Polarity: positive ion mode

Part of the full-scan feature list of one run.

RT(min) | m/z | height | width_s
14.23 | 571.480 | 1.0e1 | 4
14.23 | 422.367 | 9.7e0 | 3
14.24 | 733.435 | 2.6e1 | 7
14.24 | 165.982 | 2.3e1 | 5
14.24 | 144.980 | 2.2e1 | 6
14.24 | 578.547 | 1.7e1 | 5
14.24 | 572.484 | 8.1e0 | 9
14.24 | 178.993 | 7.8e0 | 8
14.25 | 646.607 | 9.1e0 | 4
14.25 | 426.419 | 8.1e0 | 3
14.26 | 241.885 | 2.9e1 | 7
14.26 | 113.959 | 1.6e1 | 5
14.27 | 158.963 | 2.3e1 | 10
14.27 | 609.609 | 1.1e1 | 4
14.27 | 595.619 | 8.1e0 | 3
14.27 | 492.454 | 1.7e1 | 7
14.28 | 638.621 | 1.0e1 | 4
14.29 | 223.990 | 3.9e1 | 8
14.29 | 241.887 | 3.1e1 | 6
14.29 | 165.986 | 1.6e1 | 5
14.29 | 108.956 | 9.1e0 | 5
14.29 | 124.959 | 8.1e0 | 4
14.30 | 243.885 | 5.2e1 | 16
14.30 | 550.534 | 2.2e1 | 5
14.30 | 536.519 | 1.4e1 | 6
14.30 | 570.453 | 1.4e1 | 5
14.30 | 588.533 | 1.2e1 | 4
14.31 | 580.590 | 1.7e1 | 5
14.31 | 538.536 | 1.5e1 | 6
14.31 | 610.621 | 1.0e1 | 5
14.31 | 125.973 | 8.1e0 | 4
14.32 | 510.504 | 1.4e1 | 5
14.32 | 484.493 | 8.1e0 | 3
14.32 | 618.591 | 2.1e1 | 5
14.33 | 101.006 | 1.3e1 | 4
14.33 | 476.413 | 1.2e1 | 5
14.34 | 487.361 | 2.1e1 | 5
14.34 | 620.606 | 2.0e1 | 5
14.34 | 536.506 | 1.9e1 | 6
14.34 | 450.402 | 1.3e1 | 3
14.34 | 780.530 | 9.1e0 | 5
14.34 | 660.645 | 9.1e0 | 3
14.35 | 154.966 | 1.8e1 | 8
14.35 | 592.582 | 1.7e1 | 6
14.35 | 143.069 | 1.3e1 | 5
14.35 | 502.430 | 1.0e1 | 4
14.35 | 498.495 | 9.1e0 | 5
14.36 | 157.082 | 1.9e1 | 3
14.36 | 588.541 | 1.6e1 | 4
14.37 | 550.525 | 2.4e1 | 6
14.37 | 178.986 | 1.1e1 | 5
14.38 | 399.303 | 2.2e1 | 9
14.38 | 454.438 | 1.9e1 | 8
14.38 | 605.590 | 1.7e1 | 4
14.38 | 183.964 | 1.1e1 | 5
14.38 | 674.644 | 8.9e0 | 6
14.38 | 496.484 | 1.7e1 | 3
14.38 | 522.487 | 1.4e1 | 6
14.38 | 449.260 | 1.0e1 | 3
14.39 | 290.609 | 1.9e1 | 9
14.40 | 143.957 | 6.3e1 | 5
14.40 | 540.545 | 2.3e1 | 4
14.40 | 566.574 | 1.7e1 | 4
14.40 | 536.175 | 1.6e1 | 3
14.41 | 607.586 | 1.3e1 | 3
14.41 | 663.488 | 9.1e0 | 4
14.42 | 243.880 | 5.1e1 | 6
14.42 | 541.183 | 4.7e1 | 5
14.42 | 186.978 | 3.0e1 | 3
14.42 | 245.879 | 2.2e1 | 5
14.42 | 590.556 | 1.8e1 | 5
14.43 | 552.534 | 2.3e1 | 5
14.43 | 648.633 | 1.7e1 | 6
14.43 | 100.957 | 7.6e0 | 4
14.43 | 554.554 | 1.8e1 | 8
14.43 | 426.394 | 7.1e0 | 5
14.44 | 113.014 | 3.2e1 | 31
14.44 | 355.275 | 1.8e1 | 8
14.44 | 110.015 | 1.6e1 | 8
14.45 | 636.624 | 1.5e1 | 3
14.46 | 141.985 | 3.4e1 | 6
14.46 | 508.487 | 2.3e1 | 5
14.46 | 538.539 | 2.2e1 | 4
14.46 | 271.591 | 1.1e1 | 7
14.46 | 128.947 | 8.1e0 | 5
14.47 | 480.441 | 2.9e1 | 5
14.47 | 537.182 | 2.5e1 | 11
14.48 | 568.569 | 1.5e1 | 4
14.48 | 286.894 | 1.0e1 | 7
14.48 | 780.547 | 8.1e0 | 4
14.49 | 622.627 | 1.9e1 | 2
14.49 | 510.485 | 1.6e1 | 5
14.49 | 493.458 | 1.3e1 | 4
14.49 | 101.011 | 1.1e1 | 5
14.49 | 577.544 | 1.0e1 | 3
14.49 | 566.553 | 2.8e1 | 9
14.49 | 564.544 | 2.3e1 | 7
14.49 | 522.511 | 2.0e1 | 4
14.49 | 452.404 | 1.8e1 | 3
14.49 | 505.434 | 1.1e1 | 4
14.50 | 490.431 | 1.4e1 | 9
14.50 | 144.991 | 9.9e0 | 4
14.51 | 270.095 | 5.8e1 | 11
14.51 | 454.443 | 1.9e1 | 7
14.51 | 632.613 | 1.7e1 | 14
14.51 | 571.478 | 1.2e1 | 4
14.52 | 101.067 | 2.4e1 | 3
14.52 | 552.547 | 2.2e1 | 4
14.52 | 138.969 | 1.8e1 | 7
14.52 | 101.506 | 1.0e1 | 11
14.53 | 492.457 | 3.0e1 | 10
14.53 | 506.458 | 2.9e1 | 9
14.53 | 113.961 | 1.3e1 | 7
14.53 | 413.267 | 1.1e1 | 6
14.53 | 593.563 | 9.1e0 | 8
14.54 | 620.604 | 2.5e1 | 7
14.54 | 554.565 | 2.2e1 | 3
14.54 | 539.529 | 1.5e1 | 5
14.54 | 524.514 | 2.5e1 | 6
14.54 | 527.224 | 2.2e1 | 2
14.54 | 270.600 | 1.7e1 | 3
14.55 | 140.991 | 4.3e1 | 10
14.55 | 518.452 | 1.7e1 | 6
14.56 | 143.067 | 1.3e1 | 5
14.56 | 269.102 | 9.1e0 | 3
14.57 | 145.954 | 3.0e1 | 11
14.57 | 636.635 | 2.4e1 | 7
14.57 | 590.546 | 2.3e1 | 6
14.57 | 608.610 | 2.1e1 | 3
14.57 | 183.957 | 1.1e1 | 6
14.57 | 100.959 | 7.3e0 | 6
14.58 | 629.145 | 1.1e1 | 5
14.59 | 482.461 | 2.5e1 | 6
14.59 | 245.879 | 2.4e1 | 7
14.59 | 552.542 | 2.4e1 | 4
14.59 | 546.502 | 2.0e1 | 8
14.59 | 537.519 | 1.5e1 | 4
14.59 | 149.021 | 8.1e0 | 3
14.60 | 508.488 | 3.2e1 | 4
14.60 | 101.071 | 2.8e1 | 4
14.60 | 588.539 | 2.4e1 | 5
14.60 | 610.617 | 2.2e1 | 5
14.60 | 606.585 | 2.1e1 | 6
14.60 | 634.608 | 1.8e1 | 4
14.60 | 449.269 | 9.4e0 | 4
14.60 | 480.454 | 3.1e1 | 10
14.60 | 355.280 | 1.4e1 | 6
14.61 | 538.534 | 2.5e1 | 6
14.61 | 602.560 | 1.8e1 | 8
14.61 | 224.986 | 1.3e1 | 4
14.61 | 621.596 | 1.0e1 | 4
14.62 | 580.580 | 2.7e1 | 5
14.62 | 142.992 | 2.2e1 | 8
14.62 | 548.517 | 2.1e1 | 13
14.62 | 144.978 | 2.1e1 | 7
14.63 | 494.464 | 3.5e1 | 9
14.63 | 507.270 | 2.6e1 | 4
14.63 | 178.989 | 1.1e1 | 4
14.64 | 604.585 | 2.2e1 | 5
14.64 | 138.972 | 1.9e1 | 9
14.64 | 165.984 | 1.4e1 | 7
14.64 | 565.534 | 1.3e1 | 5
14.65 | 634.638 | 1.8e1 | 3
14.65 | 484.483 | 1.5e1 | 5
14.65 | 101.509 | 1.2e1 | 5
14.65 | 293.880 | 9.0e0 | 4
14.65 | 311.261 | 4.2e1 | 2
14.65 | 592.566 | 2.5e1 | 6
14.65 | 546.492 | 2.1e1 | 9
14.65 | 454.435 | 1.9e1 | 5
14.65 | 600.532 | 1.3e1 | 4
14.65 | 517.455 | 8.1e0 | 4
14.65 | 629.582 | 7.9e0 | 4
14.66 | 243.884 | 6.2e1 | 18
14.66 | 256.260 | 3.3e1 | 5
14.66 | 650.659 | 1.3e1 | 5
14.67 | 594.585 | 2.9e1 | 16
14.67 | 426.403 | 7.1e0 | 5
14.68 | 154.961 | 9.1e0 | 4
14.69 | 637.301 | 5.9e1 | 4
14.69 | 578.554 | 2.7e1 | 10
14.69 | 467.270 | 2.2e1 | 7
14.69 | 648.631 | 2.1e1 | 3
14.69 | 487.368 | 1.7e1 | 3
14.69 | 558.495 | 1.4e1 | 7
14.69 | 583.587 | 1.0e1 | 4
14.70 | 101.069 | 3.0e1 | 11
14.70 | 576.543 | 2.6e1 | 4
14.70 | 521.484 | 2.0e1 | 8
14.70 | 516.442 | 1.4e1 | 3
14.70 | 476.426 | 1.3e1 | 5
14.71 | 544.490 | 2.3e1 | 4
14.71 | 183.953 | 8.1e0 | 4
14.71 | 636.635 | 2.0e1 | 4
14.71 | 113.966 | 1.3e1 | 4
14.71 | 563.541 | 1.3e1 | 3
14.72 | 540.550 | 3.2e1 | 8
14.72 | 511.504 | 1.8e1 | 4
14.73 | 145.952 | 3.0e1 | 7
14.73 | 492.446 | 2.9e1 | 9
